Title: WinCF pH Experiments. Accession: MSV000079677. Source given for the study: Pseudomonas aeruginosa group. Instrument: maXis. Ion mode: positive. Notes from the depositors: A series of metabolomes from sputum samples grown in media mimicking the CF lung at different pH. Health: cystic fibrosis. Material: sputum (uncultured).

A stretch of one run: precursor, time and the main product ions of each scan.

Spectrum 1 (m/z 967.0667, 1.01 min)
m/e           norm. int.
---------------------------
96.9192       6
203.2159      6
311.1680      8
317.7385      6
425.2459      6
542.5978      6
699.4700      9
734.8194      6
879.3805      6
887.2853      6
914.6898      6
920.0181      6
922.0104      100
922.1111      10
922.2153      8
923.0125      25
923.9354      6
924.0131      16

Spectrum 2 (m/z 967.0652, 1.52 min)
m/e           norm. int.
---------------------------
157.1514      10
327.1113      6
405.8774      8
439.2847      6
541.3477      8
558.7788      8
587.6796      10
605.7133      7
650.0522      7
670.6425      7
670.8279      7
716.6551      9
896.8796      8
904.2706      7
922.0049      100
923.0106      25
924.0076      8
945.0878      9

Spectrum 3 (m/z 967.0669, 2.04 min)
m/e           norm. int.
---------------------------
98.9177       7
132.0292      10
237.0612      7
252.8956      8
301.1477      10
374.7409      6
644.8021      7
692.9451      8
718.4921      7
737.7534      9
792.0231      8
818.7393      9
877.7010      9
921.2422      7
922.0056      100
922.3486      8
923.0181      17
935.4510      6

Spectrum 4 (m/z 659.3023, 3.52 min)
m/e           norm. int.
---------------------------
115.0911      19
126.0568      22
136.0749      59
174.0901      21
181.0577      20
202.0830      100
202.1108      18
215.1413      20
221.1231      18
229.1200      21
244.1371      17
249.1647      22
300.1568      22
320.1232      31
330.1272      18
365.1438      100
366.1490      24
573.2733      18

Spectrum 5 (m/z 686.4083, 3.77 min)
m/e           norm. int.
---------------------------
120.0805      9
169.1360      11
183.1511      17
189.0902      14
189.1241      11
201.1243      8
202.0839      9
211.1459      31
217.0814      16
233.1700      11
284.1612      48
286.1773      100
287.1799      15
302.1709      32
373.2433      11
383.2319      9
401.2392      27
638.3604      8

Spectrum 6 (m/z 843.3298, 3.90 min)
m/e           norm. int.
---------------------------
86.1000       12
147.0779      11
195.1088      10
216.0916      11
229.0861      12
229.1562      100
230.1583      19
317.6675      12
327.1760      12
430.1954      11
439.2263      11
451.2388      10
470.7251      11
515.2630      14
621.3060      10
665.3147      11
796.3925      10
828.7976      10

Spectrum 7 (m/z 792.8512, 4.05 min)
m/e           norm. int.
---------------------------
187.1081      11
191.0952      9
224.7829      8
227.1076      13
229.1547      100
230.1577      14
245.0793      13
281.1389      10
323.1756      10
455.1795      15
531.2354      11
541.2273      9
559.2365      16
566.2087      9
699.2459      9
770.3405      11
773.3237      9
787.3795      12

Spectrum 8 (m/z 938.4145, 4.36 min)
m/e           norm. int.
---------------------------
211.1475      12
213.1531      16
231.1678      18
367.1525      11
435.2480      11
440.1762      13
441.3047      100
442.3127      25
442.3810      11
524.9890      11
540.3855      12
583.2605      11
646.7715      11
708.0276      14
774.8412      12
797.3311      17
798.3283      14
901.9219      13

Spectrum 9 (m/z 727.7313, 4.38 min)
m/e           norm. int.
---------------------------
86.0950       19
187.1436      100
187.1693      18
215.1410      76
216.1460      24
229.1572      28
279.1737      22
330.1724      47
341.1809      16
377.1369      20
388.1930      25
405.7291      19
485.2735      17
490.2220      18
528.8176      16
657.4134      17
659.7937      16
724.2982      21

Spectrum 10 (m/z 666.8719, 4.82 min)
m/e           norm. int.
---------------------------
86.0949       35
169.0997      18
173.1281      100
174.1349      17
187.1450      14
199.1808      14
201.1234      31
332.1891      18
359.1698      23
398.9824      15
430.3023      17
431.2513      14
452.7387      17
472.2512      17
571.3206      33
591.3483      15
622.8624      15
640.8502      14

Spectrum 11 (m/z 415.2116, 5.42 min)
m/e           norm. int.
---------------------------
86.0962       13
89.0727       12
91.0529       12
107.0871      13
109.0686      11
119.0866      100
133.0642      12
135.0799      29
137.0997      13
149.0790      17
162.0987      11
213.1183      11
219.1774      12
267.1193      12
270.2016      14
279.1358      11
341.2328      13
383.2775      12

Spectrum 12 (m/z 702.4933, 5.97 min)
m/e           norm. int.
---------------------------
173.1249      4
227.1045      4
241.0010      4
270.2768      4
288.2898      100
289.2964      18
290.2934      5
291.2844      4
299.2532      4
300.1721      5
301.0612      6
310.8628      4
317.1680      4
332.2943      4
421.3194      4
437.1931      11
554.3562      5
671.3424      4

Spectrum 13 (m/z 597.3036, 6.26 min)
m/e           norm. int.
---------------------------
95.0888       17
95.1058       12
96.0912       13
98.9869       18
107.0519      14
109.0988      13
135.1192      14
137.0999      17
138.1024      15
147.0835      13
147.1167      12
180.9561      13
252.1469      12
337.2749      100
338.2785      24
339.2901      35
365.1444      14
444.1893      14

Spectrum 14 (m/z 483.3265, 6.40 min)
m/e           norm. int.
---------------------------
98.9855       11
104.1087      28
105.1087      11
125.0030      34
140.0697      11
140.1421      11
149.1424      12
155.0128      11
184.0749      100
185.0762      18
212.9848      12
220.0425      11
308.2953      14
313.2763      17
339.2914      64
340.2925      32
409.2076      12
483.3253      14

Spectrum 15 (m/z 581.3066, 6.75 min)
m/e           norm. int.
---------------------------
57.9450       21
98.9877       24
104.1111      39
121.0303      18
135.0797      22
146.9893      19
151.1540      21
155.0118      36
174.1069      32
184.0721      100
265.2585      18
267.1743      20
323.2609      19
339.2876      60
496.3358      27
519.3153      19
520.3532      19
538.5292      21

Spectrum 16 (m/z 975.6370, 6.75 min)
m/e           norm. int.
---------------------------
90.1113       14
101.0563      13
184.0710      23
282.2762      13
313.2753      54
339.2874      27
340.2916      14
393.2520      12
454.2941      58
455.2953      18
478.3238      16
496.3405      100
497.3390      44
498.3524      22
518.3234      14
522.3530      70
523.3546      22
524.3643      16

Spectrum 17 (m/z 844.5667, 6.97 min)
m/e           norm. int.
---------------------------
104.1057      31
184.0724      65
204.0979      8
229.0889      7
245.1414      10
485.2671      21
486.2656      17
502.2829      7
504.3430      8
512.1967      8
522.3532      18
536.2993      9
543.2822      9
544.3397      100
545.3481      16
562.3175      10
661.6097      12
784.5272      8

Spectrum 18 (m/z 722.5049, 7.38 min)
m/e           norm. int.
---------------------------
121.0661      40
125.0011      23
133.0903      33
177.1127      30
184.0742      100
221.1393      28
247.2093      36
248.2103      23
253.1399      24
253.1768      22
291.2321      74
336.2665      29
577.5247      26
578.5283      63
705.4733      35
706.4880      25
707.4837      27
722.5035      58

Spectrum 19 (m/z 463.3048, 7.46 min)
m/e           norm. int.
---------------------------
90.9473       11
97.0992       9
103.1231      10
149.0234      9
163.0441      10
187.0471      10
215.0952      9
226.9367      10
236.1650      13
264.2711      9
294.3169      74
295.3137      25
312.3267      62
350.2348      10
383.7057      10
392.2912      13
460.3541      9
463.3038      100

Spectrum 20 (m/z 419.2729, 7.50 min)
m/e           norm. int.
---------------------------
98.9868       14
105.0681      15
121.1028      14
140.0645      16
144.0566      14
149.0258      16
155.0068      13
226.9546      18
229.0618      16
229.0858      18
243.2216      18
250.1400      14
292.3063      16
293.1362      24
307.1307      13
328.1940      14
341.2495      17
419.2782      100

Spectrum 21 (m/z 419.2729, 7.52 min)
m/e           norm. int.
---------------------------
86.1073       12
98.9888       12
121.1057      17
123.0684      12
128.0645      13
139.0477      13
141.0426      13
142.0880      13
184.0747      14
191.1117      13
263.0963      15
269.1896      13
284.9513      14
285.1123      14
287.1770      15
309.2491      13
334.1553      12
419.2785      100

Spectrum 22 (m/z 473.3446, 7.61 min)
m/e           norm. int.
---------------------------
107.0827      7
139.0478      7
177.0520      7
184.0767      6
190.1566      7
191.1667      7
205.0932      6
277.2097      7
282.0862      6
301.1435      11
302.1330      6
315.1992      6
324.1519      8
364.8709      6
429.8243      9
443.2346      8
471.3031      7
473.3431      100

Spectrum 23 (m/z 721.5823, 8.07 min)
m/e           norm. int.
---------------------------
125.1367      7
151.8833      6
184.0743      100
184.1068      7
185.0765      11
186.0744      6
204.0859      15
204.1093      6
239.2483      6
339.2933      6
359.2539      7
360.2720      6
389.2118      6
501.3586      6
577.5169      21
578.5198      13
605.5508      8
660.3093      6

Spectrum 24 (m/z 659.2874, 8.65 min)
m/e           norm. int.
---------------------------
161.0779      17
219.1736      12
267.1225      56
301.1406      17
323.1869      67
324.1877      14
377.2664      13
387.1831      12
415.1803      33
433.1838      33
434.1930      12
471.2436      34
472.2457      14
527.2993      16
531.2660      13
582.2540      13
583.2549      28
659.2876      100

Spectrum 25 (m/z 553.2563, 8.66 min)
m/e           norm. int.
---------------------------
96.0970       15
97.0621       14
101.0734      26
113.0657      16
134.0699      13
227.1405      13
235.1460      14
245.2224      13
276.1087      14
286.3086      15
298.3083      13
407.2600      15
419.1866      15
420.2226      14
550.6505      26
551.3640      14
551.6203      37
553.2567      100

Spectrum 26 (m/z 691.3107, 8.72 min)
m/e           norm. int.
---------------------------
86.0999       5
125.0032      5
165.1141      4
184.0740      100
186.0924      5
248.2165      4
256.2000      5
279.1655      4
335.2169      8
369.2979      5
375.2832      8
421.2593      4
581.2399      5
612.4874      4
613.6146      4
689.3121      4
689.4763      4
691.3074      35

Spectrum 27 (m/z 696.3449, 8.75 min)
m/e           norm. int.
---------------------------
184.0718      3
185.0779      4
393.0862      6
413.0689      4
421.2667      3
469.1120      3
525.1805      12
581.2428      62
581.3120      3
582.2453      24
583.2482      5
637.3055      55
638.3105      12
639.3137      8
659.2883      100
659.3768      3
660.2924      11
677.2935      4

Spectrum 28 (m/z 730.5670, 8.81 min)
m/e           norm. int.
---------------------------
86.0998       6
96.9407       5
127.1528      5
133.0883      16
184.0750      100
185.0764      5
186.0779      5
337.2825      6
339.2922      7
417.3262      6
418.2895      13
419.3022      6
525.2990      5
592.5701      5
637.3013      7
638.3117      6
713.5338      5
730.5652      10

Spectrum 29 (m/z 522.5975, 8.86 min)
m/e           norm. int.
---------------------------
118.0875      9
127.0877      10
140.0686      9
148.0686      9
189.1611      9
214.0683      9
243.2868      9
246.1664      10
268.2934      9
270.3192      12
278.1834      9
283.0317      9
286.3185      9
303.1307      9
333.2514      10
348.3586      9
420.3283      9
522.5966      100

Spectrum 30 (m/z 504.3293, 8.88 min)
m/e           norm. int.
---------------------------
80.0565       17
103.0787      18
151.1150      13
151.1663      14
184.0685      18
190.1400      17
192.1104      16
215.1458      15
256.2605      14
264.2692      26
276.1133      15
279.1458      14
332.1815      40
392.2006      19
444.3042      42
445.3129      16
456.3410      15
504.3295      100

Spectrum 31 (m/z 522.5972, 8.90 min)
m/e           norm. int.
---------------------------
104.1106      8
108.0930      7
109.0997      9
121.0982      7
123.1191      7
135.0821      8
184.0065      11
184.0738      7
189.1354      7
193.0927      7
221.0492      9
257.1587      7
264.2679      7
282.2799      7
322.1720      7
371.7643      8
520.4216      7
522.5972      100

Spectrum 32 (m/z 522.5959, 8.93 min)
m/e           norm. int.
---------------------------
84.0574       9
92.9948       8
104.1074      8
119.0876      8
121.0655      9
137.1416      8
184.0759      16
234.1198      9
270.2834      12
270.3395      9
279.1409      8
286.3186      8
312.3401      8
339.2841      10
447.4589      9
455.2378      8
502.3294      9
522.5962      100

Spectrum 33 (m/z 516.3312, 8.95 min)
m/e           norm. int.
---------------------------
110.1092      17
121.0666      16
128.0736      17
137.0579      16
140.0698      15
202.1273      16
202.1603      15
220.1355      21
230.1156      25
239.1286      16
248.1311      36
266.1414      28
279.1660      17
352.8814      18
361.3446      15
404.2085      20
456.3117      21
516.3302      100

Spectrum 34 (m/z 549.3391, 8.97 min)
m/e           norm. int.
---------------------------
101.0704      28
201.1383      23
217.1192      26
225.0721      22
236.1316      14
276.1615      14
284.2873      16
295.1410      16
301.2476      19
333.1826      15
365.3115      14
377.2013      28
437.2149      16
462.1816      16
489.3223      20
490.3164      16
547.3533      17
549.3409      100

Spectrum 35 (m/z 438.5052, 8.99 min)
m/e           norm. int.
---------------------------
109.0672      23
125.0834      10
151.0735      9
153.0605      12
156.1419      11
171.1377      10
173.0177      11
181.0518      23
183.1555      10
199.1585      10
211.1757      11
221.1203      10
251.1379      9
270.2754      10
288.1750      10
326.3243      10
391.3129      9
438.5072      100

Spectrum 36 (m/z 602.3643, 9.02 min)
m/e           norm. int.
---------------------------
214.1238      16
219.1796      16
236.2398      16
246.1490      22
247.1438      19
257.1346      19
264.2681      20
265.1436      16
274.1438      18
281.1656      17
292.1569      35
302.2249      17
310.1685      18
363.2478      16
483.3253      23
491.2798      18
542.3489      56
602.3681      100

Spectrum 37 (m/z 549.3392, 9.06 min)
m/e           norm. int.
---------------------------
147.0615      14
184.0833      15
189.0559      22
207.0666      16
225.0763      17
264.1416      16
322.1628      19
377.1918      19
379.2559      15
434.2487      24
437.2144      19
438.2112      17
489.3167      43
490.3208      24
546.3846      15
547.3691      18
547.4362      16
549.3400      100

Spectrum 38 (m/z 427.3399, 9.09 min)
m/e           norm. int.
---------------------------
79.0546       17
81.0699       16
97.1050       13
107.0857      11
119.0875      21
135.1190      17
137.0972      12
143.0919      12
193.2001      12
261.1521      12
272.1982      13
316.0782      13
324.3266      25
325.3372      17
367.3503      14
424.4952      13
425.2819      15
427.3432      100

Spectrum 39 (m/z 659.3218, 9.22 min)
m/e           norm. int.
---------------------------
149.0305      9
165.1245      9
167.0972      9
178.1274      9
205.0874      9
225.0780      15
244.0843      9
287.1399      10
295.1750      9
349.2311      10
363.2507      9
378.3068      10
391.7532      9
478.2069      9
483.3850      10
596.2784      9
644.2414      11
659.3209      100

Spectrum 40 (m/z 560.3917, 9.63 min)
m/e           norm. int.
---------------------------
133.0664      18
151.0759      24
179.0722      83
180.0768      41
181.0531      23
197.0810      100
236.1239      36
239.0946      21
254.1401      26
279.0794      20
337.2296      24
388.2427      28
446.2478      19
449.2737      20
451.2396      24
500.3796      20
558.3745      31
560.3940      91

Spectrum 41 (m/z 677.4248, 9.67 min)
m/e           norm. int.
---------------------------
132.1045      18
167.0303      15
184.0733      36
264.2679      18
279.0872      13
289.1711      16
297.1009      15
350.1901      14
375.3180      14
396.2473      17
436.3020      15
505.2806      25
506.2732      18
575.5123      13
617.4055      27
619.3979      15
675.4650      18
677.4217      100

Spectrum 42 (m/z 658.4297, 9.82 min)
m/e           norm. int.
---------------------------
118.0920      18
124.0883      33
243.1729      16
247.1496      16
279.0912      16
280.0895      29
292.1550      42
308.1521      23
314.1286      23
335.1665      16
445.2854      16
453.1276      17
509.1842      46
547.3329      22
577.4611      23
598.4097      40
621.3196      20
658.4271      100

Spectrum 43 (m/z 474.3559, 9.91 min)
m/e           norm. int.
---------------------------
97.0267       13
153.0554      13
171.0667      15
173.0339      12
249.0686      47
250.0730      13
305.1299      59
306.1314      20
347.1868      9
361.1939      100
362.1968      36
362.2316      16
363.1998      13
363.2370      19
417.2584      26
418.2545      10
472.4836      8
474.3549      67

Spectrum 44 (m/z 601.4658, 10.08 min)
m/e           norm. int.
---------------------------
86.0981       5
118.0886      5
121.1026      4
124.0927      4
200.0824      5
200.1555      5
223.1258      4
231.1726      4
258.2692      4
303.1786      5
323.3148      4
363.2322      5
422.4625      5
562.2986      5
595.6862      5
598.6274      6
599.5454      5
601.4653      100

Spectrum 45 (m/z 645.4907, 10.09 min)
m/e           norm. int.
---------------------------
127.1483      4
133.0837      4
150.9000      4
189.1662      6
199.1500      4
229.9773      4
235.1374      6
262.2626      4
264.2720      7
300.1616      4
305.2525      4
332.2216      4
429.2556      5
461.3527      4
483.3762      4
636.4345      5
643.5870      7
645.4912      100

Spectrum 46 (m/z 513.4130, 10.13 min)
m/e           norm. int.
---------------------------
86.0961       2
97.0991       1
124.0882      2
213.1644      2
219.1734      2
254.2843      3
255.2883      2
258.2794      3
282.3152      4
283.3256      1
286.3077      3
288.8091      1
492.5626      2
493.5580      2
510.5594      14
511.3694      2
511.5647      23
513.4135      100

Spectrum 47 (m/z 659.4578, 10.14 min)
m/e           norm. int.
---------------------------
107.0928      9
124.0858      9
191.0728      10
196.1371      10
199.2057      9
220.9956      11
225.0775      10
234.1193      9
248.1817      10
251.1364      9
264.2707      14
335.1830      9
443.3192      13
465.3294      23
499.4099      9
577.4534      12
599.4391      24
659.4615      100

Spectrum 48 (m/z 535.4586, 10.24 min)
m/e           norm. int.
---------------------------
79.0670       45
86.0977       77
88.0792       47
132.1046      70
145.0340      47
254.2849      44
256.2617      44
261.1393      44
264.2649      96
282.2789      72
284.2950      100
317.2597      49
351.1540      44
409.1833      44
462.4075      46
478.5412      46
483.5244      43
533.3787      56

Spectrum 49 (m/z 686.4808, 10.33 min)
m/e           norm. int.
---------------------------
205.0858      26
213.0746      10
223.0978      10
233.0820      16
234.0872      9
234.1459      10
251.0921      100
252.0931      9
269.1012      49
270.1067      13
290.1407      11
307.1524      15
308.1481      29
309.1455      14
325.1651      19
326.1714      17
516.3271      9
519.2835      9

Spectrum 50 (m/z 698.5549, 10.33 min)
m/e           norm. int.
---------------------------
125.0032      7
130.1672      6
161.0600      6
163.0755      19
179.0742      7
181.0506      32
184.0747      100
191.0718      6
207.0678      7
209.0833      22
235.0614      7
253.0717      68
254.0733      11
271.0842      9
307.0863      7
309.1328      10
327.1411      7
514.4659      7

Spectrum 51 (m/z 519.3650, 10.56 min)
m/e           norm. int.
---------------------------
127.0720      6
133.0635      6
146.0773      6
155.0128      6
235.1792      6
251.0511      9
261.2292      6
270.3156      12
295.1157      10
335.2573      6
350.3015      5
364.1759      6
407.2419      30
408.2435      11
436.7462      6
474.3888      5
515.1787      8
519.3662      100

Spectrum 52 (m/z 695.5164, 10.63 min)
m/e           norm. int.
---------------------------
149.0659      11
228.1060      8
246.1460      9
253.0733      10
256.1315      12
274.1443      20
275.1447      8
276.1315      9
292.1565      12
302.1389      33
320.1505      100
321.1602      20
322.1455      12
377.2228      12
394.2224      13
551.3226      8
608.4069      13
663.4461      14

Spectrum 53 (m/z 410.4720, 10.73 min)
m/e           norm. int.
---------------------------
95.0860       20
120.0875      12
125.0011      16
154.0863      13
165.1219      12
199.1696      13
208.0988      12
247.1342      11
251.1535      11
263.2575      11
265.2739      14
277.2162      12
309.2770      14
317.2741      12
335.2576      11
362.2631      12
395.3895      11
410.4699      100

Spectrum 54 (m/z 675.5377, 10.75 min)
m/e           norm. int.
---------------------------
97.1031       21
107.0900      15
144.0805      17
184.0740      86
185.0831      20
292.3018      35
311.2612      34
312.2633      18
320.1471      21
339.2915      19
391.2695      23
439.2068      31
495.2638      76
551.3296      76
561.3232      16
607.3903      100
663.4573      65
675.5327      24

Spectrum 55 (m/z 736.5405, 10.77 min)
m/e           norm. int.
---------------------------
184.0746      100
185.0797      25
186.2378      10
204.1064      9
262.1234      10
323.1182      10
551.3307      45
552.3593      16
561.9828      10
607.3903      11
608.4505      12
609.3923      11
621.3600      12
663.4562      14
664.4585      10
732.5627      11
733.4965      10
733.5667      13

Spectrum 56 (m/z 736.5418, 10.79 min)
m/e           norm. int.
---------------------------
109.9528      11
125.0011      10
133.0888      11
184.0735      100
185.0786      23
189.9401      11
309.2981      9
391.3285      11
394.2360      11
461.3956      11
551.3248      17
552.3432      16
607.3908      13
608.3997      17
663.4541      12
674.4639      11
733.4943      34
733.5721      12

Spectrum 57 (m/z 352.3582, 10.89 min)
m/e           norm. int.
---------------------------
86.0919       17
102.0901      12
116.0506      16
119.0767      12
124.0849      10
125.0055      17
131.0875      15
133.1048      11
140.0692      12
142.1282      11
164.0584      11
165.1525      15
184.0830      14
215.1195      13
262.2618      11
310.3512      11
313.3243      15
352.3576      100

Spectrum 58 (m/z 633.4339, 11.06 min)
m/e           norm. int.
---------------------------
121.1046      18
179.0093      20
184.0739      31
196.1402      18
239.0606      20
241.0702      40
242.0729      24
252.2695      19
265.2609      17
305.2212      17
409.2358      17
521.3147      20
522.3124      19
523.3218      33
524.3364      23
631.4728      18
631.5166      23
633.4353      100

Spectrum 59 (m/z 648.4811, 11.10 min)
m/e           norm. int.
---------------------------
190.1218      37
194.8783      14
226.1266      14
259.1709      13
264.2685      100
265.2706      17
276.1581      20
278.2829      16
286.1464      42
304.1566      17
348.1917      18
350.1725      19
378.2295      33
406.2976      13
434.2856      38
632.6257      23
645.4918      20
648.4751      36

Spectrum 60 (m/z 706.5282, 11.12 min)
m/e           norm. int.
---------------------------
125.0878      15
184.0738      100
265.2682      17
281.2687      14
308.1524      14
324.1589      14
332.1963      16
482.2753      20
483.3151      14
549.6484      14
551.3316      19
594.4021      19
595.4016      16
595.4489      14
607.3892      17
663.4582      30
664.4556      15
706.5309      63
